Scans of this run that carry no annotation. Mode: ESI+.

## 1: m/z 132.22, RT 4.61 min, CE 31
**Major, >10%** 86.12

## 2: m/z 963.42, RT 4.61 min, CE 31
**Major, >10%** 540.20, 602.34, 687.55, 791.63, 799.16, 848.62, 873.76, 878.63, 904.87, 922.44, 936.07, 937.11, 943.70, 944.54, 945.54, 946.49, 947.68, 960.07

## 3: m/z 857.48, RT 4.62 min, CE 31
**Major, >10%** 651.71, 689.25, 729.47, 742.97, 756.63, 766.85, 785.42, 811.67, 813.39, 815.16, 816.43, 820.88, 828.49, 829.76, 834.61, 838.71, 839.43, 840.46

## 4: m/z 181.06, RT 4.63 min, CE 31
**Major, >10%** 133.15, 134.13, 135.12, 148.91
**Minor, <10%** 132.09, 160.92, 161.99, 163.07

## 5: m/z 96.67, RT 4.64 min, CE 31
**Major, >10%** 55.07, 69.10, 79.06
**Minor, <10%** 55.71, 57.07, 67.18

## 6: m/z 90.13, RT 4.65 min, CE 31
**Major, >10%** 61.17, 62.11, 72.09
**Minor, <10%** 57.26, 58.13, 58.97, 90.09

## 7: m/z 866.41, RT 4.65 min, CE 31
**Major, >10%** 306.46, 343.36, 629.03, 694.52, 709.42, 720.17, 737.84, 780.40, 793.58, 818.70, 831.32, 837.02, 839.10, 847.44, 848.49, 849.47, 850.75, 856.48

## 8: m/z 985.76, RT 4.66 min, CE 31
**Major, >10%** 511.46, 751.06, 851.59, 871.14, 871.86, 885.73, 903.67, 906.39, 940.78, 941.53, 942.35, 947.05, 950.82, 956.70, 966.80, 967.59, 968.50, 972.38

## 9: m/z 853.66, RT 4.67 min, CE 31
**Major, >10%** 596.32, 608.47, 635.04, 673.47, 697.68, 706.53, 711.33, 751.19, 792.75, 807.80, 808.50, 824.29, 830.95, 835.28, 836.41, 838.90, 842.70, 843.81

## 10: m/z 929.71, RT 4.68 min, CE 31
**Major, >10%** 538.51, 702.81, 750.91, 800.14, 815.61, 817.51, 854.74, 879.40, 893.66, 899.74, 906.95, 910.58, 911.59, 912.47, 913.18, 914.92, 917.21, 919.53

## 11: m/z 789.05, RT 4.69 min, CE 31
**Major, >10%** 514.34, 603.60, 641.16, 673.82, 675.29, 690.04, 716.30, 718.38, 719.98, 745.78, 749.81, 753.43, 758.82, 761.54, 770.45, 771.44, 772.38, 780.04

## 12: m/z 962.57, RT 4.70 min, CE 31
**Major, >10%** 490.99, 623.99, 706.67, 742.44, 751.08, 808.27, 813.56, 818.37, 849.50, 917.62, 928.71, 930.22, 932.71, 934.45, 943.32, 944.50, 945.65, 946.60

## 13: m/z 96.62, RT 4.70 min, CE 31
**Major, >10%** 55.14, 69.14, 79.08
**Minor, <10%** 57.13, 67.07, 67.99, 96.97

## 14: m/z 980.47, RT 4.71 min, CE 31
**Major, >10%** 687.21, 816.54, 849.70, 852.91, 865.65, 922.22, 937.63, 944.35, 945.38, 951.33, 952.65, 953.63, 960.68, 961.32, 962.50, 963.42, 964.09, 970.83

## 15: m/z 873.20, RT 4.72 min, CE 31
**Major, >10%** 365.62, 627.16, 724.67, 742.56, 758.63, 801.28, 810.53, 811.92, 827.37, 829.46, 830.47, 836.41, 844.15, 846.65, 853.56, 854.80, 855.75, 856.52

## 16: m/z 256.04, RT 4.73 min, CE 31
**Major, >10%** 239.12

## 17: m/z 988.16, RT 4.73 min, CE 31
**Major, >10%** 544.31, 710.60, 770.51, 778.05, 798.06, 858.33, 861.28, 942.61, 943.79, 944.69, 946.11, 958.35, 960.38, 967.05, 968.36, 969.39, 970.44, 971.53

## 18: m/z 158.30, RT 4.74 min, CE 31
**Major, >10%** 102.10
**Minor, <10%** 57.12, 103.08, 116.08, 158.17

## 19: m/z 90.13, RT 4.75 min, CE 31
**Major, >10%** 61.30, 62.16, 72.08
**Minor, <10%** 57.19, 58.16, 90.22

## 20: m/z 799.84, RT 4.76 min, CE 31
**Major, >10%** 462.99, 525.17, 564.44, 597.93, 637.35, 644.08, 670.89, 685.32, 734.58, 756.75, 763.56, 768.14, 770.42, 780.19, 781.41, 782.47, 783.34, 784.42

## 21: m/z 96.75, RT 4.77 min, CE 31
**Major, >10%** 55.11, 69.10, 79.16, 96.96

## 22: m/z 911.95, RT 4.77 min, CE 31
**Major, >10%** 460.24, 491.10, 505.27, 539.48, 681.70, 698.43, 783.43, 796.44, 813.42, 818.44, 850.52, 867.36, 882.36, 886.03, 892.46, 893.57, 894.62, 895.61

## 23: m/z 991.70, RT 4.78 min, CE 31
**Major, >10%** 517.11, 592.50, 730.71, 751.64, 783.46, 881.02, 890.92, 900.48, 936.93, 941.54, 956.36, 959.82, 960.67, 972.27, 973.50, 974.67, 975.67, 981.26

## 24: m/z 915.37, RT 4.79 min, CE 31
**Major, >10%** 372.31, 471.30, 550.29, 708.17, 787.37, 818.41, 840.70, 855.57, 864.52, 870.63, 879.46, 880.21, 887.87, 896.09, 896.86, 897.77, 898.56, 900.02

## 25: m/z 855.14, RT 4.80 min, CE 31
**Major, >10%** 459.50, 507.38, 632.94, 726.43, 740.36, 741.12, 757.88, 787.02, 807.36, 816.18, 825.66, 826.47, 827.74, 832.15, 836.39, 837.40, 839.60, 845.43

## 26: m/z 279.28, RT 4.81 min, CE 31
**Major, >10%** 201.05, 202.12
**Minor, <10%** 219.03, 279.12

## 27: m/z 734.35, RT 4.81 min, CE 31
**Major, >10%** 527.63, 572.31, 594.19, 596.51, 604.34, 615.40, 651.65, 661.56, 672.46, 687.41, 697.27, 698.35, 705.55, 712.82, 715.37, 716.47, 717.42, 723.79

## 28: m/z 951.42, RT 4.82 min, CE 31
**Major, >10%** 621.49, 793.68, 804.46, 814.65, 820.91, 836.68, 876.07, 878.70, 882.59, 891.44, 916.30, 921.53, 923.14, 923.98, 931.70, 932.83, 934.56, 941.61

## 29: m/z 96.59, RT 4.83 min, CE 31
**Major, >10%** 55.06, 69.06, 79.14
**Minor, <10%** 66.88, 68.04, 81.05

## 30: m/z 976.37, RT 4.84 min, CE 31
**Major, >10%** 578.66, 699.19, 834.95, 835.63, 845.96, 854.35, 859.97, 861.48, 888.36, 912.27, 930.50, 941.71, 947.04, 956.92, 958.17, 959.69, 960.68, 964.08

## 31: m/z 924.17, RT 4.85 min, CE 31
**Major, >10%** 739.77, 749.35, 782.19, 791.78, 793.72, 795.40, 809.25, 833.21, 852.63, 863.25, 883.13, 885.63, 886.31, 904.47, 905.68, 906.63, 907.77, 914.24

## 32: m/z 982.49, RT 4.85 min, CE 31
**Major, >10%** 741.45, 786.16, 801.41, 848.93, 859.54, 868.29, 883.85, 896.59, 912.17, 913.09, 938.62, 940.73, 952.50, 953.77, 963.19, 963.91, 964.66, 965.58

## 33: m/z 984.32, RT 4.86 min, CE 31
**Major, >10%** 641.21, 712.42, 754.62, 769.40, 772.50, 861.46, 865.86, 881.07, 884.57, 922.54, 939.81, 946.38, 954.30, 960.16, 964.30, 965.34, 966.44, 967.37

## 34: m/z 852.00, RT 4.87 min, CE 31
**Major, >10%** 470.32, 488.40, 548.48, 612.75, 650.63, 655.21, 721.46, 734.21, 763.58, 771.08, 786.54, 817.54, 822.19, 823.70, 825.73, 829.06, 834.03, 840.01

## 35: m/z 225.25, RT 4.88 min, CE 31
**Major, >10%** 100.09
**Minor, <10%** 83.08, 101.15, 143.09

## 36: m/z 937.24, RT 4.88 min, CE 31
**Major, >10%** 830.25, 839.92, 864.27, 875.00, 883.29, 906.73, 907.91, 909.87, 911.86, 915.18, 916.65, 917.55, 918.77, 919.64, 921.23, 922.19, 924.23, 925.25

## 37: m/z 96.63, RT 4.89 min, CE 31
**Major, >10%** 55.10, 69.06, 79.08
**Minor, <10%** 66.94, 81.09

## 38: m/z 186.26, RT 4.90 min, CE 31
**Major, >10%** 57.11, 71.13, 85.05, 110.15, 167.07, 169.13
**Minor, <10%** 72.21, 98.94, 123.18, 139.21, 140.21, 142.99, 153.12, 154.05, 155.07, 156.74, 168.09, 170.14

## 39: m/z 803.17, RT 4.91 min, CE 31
**Major, >10%** 457.23, 631.77, 671.55, 689.24, 747.30, 758.58, 759.91, 766.13, 767.00, 767.65, 771.47, 777.41, 778.39, 782.25, 784.45, 786.31, 793.14, 794.52

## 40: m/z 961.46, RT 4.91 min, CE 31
**Major, >10%** 700.61, 705.54, 820.34, 832.45, 846.95, 850.02, 883.72, 910.53, 916.49, 925.85, 932.46, 934.41, 938.77, 943.61, 944.79, 946.20, 947.92, 948.83

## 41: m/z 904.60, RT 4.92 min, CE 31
**Major, >10%** 639.47, 645.43, 672.42, 722.85, 756.35, 760.57, 761.38, 816.64, 850.97, 860.57, 861.82, 876.89, 882.84, 885.16, 886.33, 887.46, 888.60, 894.49

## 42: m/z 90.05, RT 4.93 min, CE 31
**Major, >10%** 61.18, 62.02, 72.02
**Minor, <10%** 57.09, 58.00, 59.54, 60.30, 73.07

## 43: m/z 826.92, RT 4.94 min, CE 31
**Major, >10%** 291.52, 509.47, 582.06, 658.17, 670.63, 714.79, 744.51, 763.33, 784.43, 785.67, 797.96, 802.60, 805.89, 808.68, 809.55, 811.04, 812.83, 814.15

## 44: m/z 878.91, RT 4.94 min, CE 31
**Major, >10%** 616.43, 673.75, 683.96, 752.41, 761.95, 775.35, 781.80, 842.86, 848.70, 850.67, 855.06, 860.78, 861.81, 865.60, 868.53
**Minor, <10%** 637.75, 764.53, 869.50

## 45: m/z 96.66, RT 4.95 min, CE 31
**Major, >10%** 55.09, 69.13, 79.11
**Minor, <10%** 67.36, 89.04

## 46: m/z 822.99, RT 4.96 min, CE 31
**Major, >10%** 532.17, 642.27, 658.34, 683.97, 710.44, 724.55, 728.37, 754.49, 766.58, 767.62, 777.92, 778.59, 787.26, 790.39, 799.04, 803.88, 805.48, 809.22

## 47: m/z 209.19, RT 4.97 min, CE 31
**Major, >10%** 194.13, 195.14, 209.17

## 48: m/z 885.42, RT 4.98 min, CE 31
**Major, >10%** 526.50, 591.10, 675.52, 768.33, 824.05, 827.95, 832.11, 840.48, 841.36, 843.14, 843.92, 847.58, 864.01, 865.43, 868.54, 870.19, 872.06, 875.39

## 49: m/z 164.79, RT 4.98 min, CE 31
**Major, >10%** 132.00, 133.09
**Minor, <10%** 133.98

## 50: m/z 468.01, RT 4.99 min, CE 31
**Major, >10%** 323.27, 340.98, 343.35, 369.10, 377.13, 393.28, 397.36, 409.07, 410.87, 421.16, 423.38, 435.17, 436.29, 438.93, 449.16, 450.19, 451.14, 451.99

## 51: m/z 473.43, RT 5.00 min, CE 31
**Major, >10%** 221.80, 386.82, 387.63, 398.25, 413.48, 416.28, 417.48, 427.33, 440.16, 441.27, 443.55, 446.30, 454.54, 455.37, 456.13, 457.30, 463.18, 463.87

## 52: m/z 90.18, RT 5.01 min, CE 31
**Major, >10%** 60.88, 61.93, 71.99
**Minor, <10%** 57.15, 57.91, 59.33, 73.08

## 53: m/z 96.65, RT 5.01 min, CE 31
**Major, >10%** 55.24, 69.09, 79.15
**Minor, <10%** 67.19, 80.60

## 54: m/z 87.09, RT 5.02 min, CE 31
**Major, >10%** 55.03, 69.06
**Minor, <10%** 57.15

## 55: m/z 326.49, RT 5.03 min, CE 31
**Major, >10%** 186.21, 326.38
**Minor, <10%** 184.25, 187.31, 233.26, 250.16, 251.05, 293.24, 308.36, 309.23

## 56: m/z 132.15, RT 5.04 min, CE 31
**Major, >10%** 86.10
**Minor, <10%** 88.97

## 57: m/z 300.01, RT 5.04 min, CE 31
**Major, >10%** 166.97, 242.93, 257.13, 267.01, 271.09, 281.24, 282.28, 283.12
**Minor, <10%** 161.00, 169.06, 199.13, 215.18, 227.14, 253.16, 254.20, 255.15, 269.20, 273.04

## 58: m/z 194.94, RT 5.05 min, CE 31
**Major, >10%** 167.06
**Minor, <10%** 149.08, 163.06

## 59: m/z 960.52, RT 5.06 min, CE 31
**Major, >10%** 528.26, 691.95, 753.58, 767.63, 769.17, 825.50, 868.85, 896.85, 900.62, 924.02, 931.52, 937.81, 941.96, 943.46, 946.48, 950.23, 950.97, 960.85

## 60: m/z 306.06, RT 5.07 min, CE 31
**Major, >10%** 271.12, 288.91
**Minor, <10%** 144.52, 145.14, 216.74

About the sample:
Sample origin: Rattus norvegicus
Acquired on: Thermo Q Exactive Orbitrap
This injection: material: brain tissue; method: positive mode, reversed phase C18-PFP; chromatography: Reversed phase; ACE Excel 2 C18-PFP (100 x 2.1mm, 2um)
Data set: Cocaine administration and withdrawal
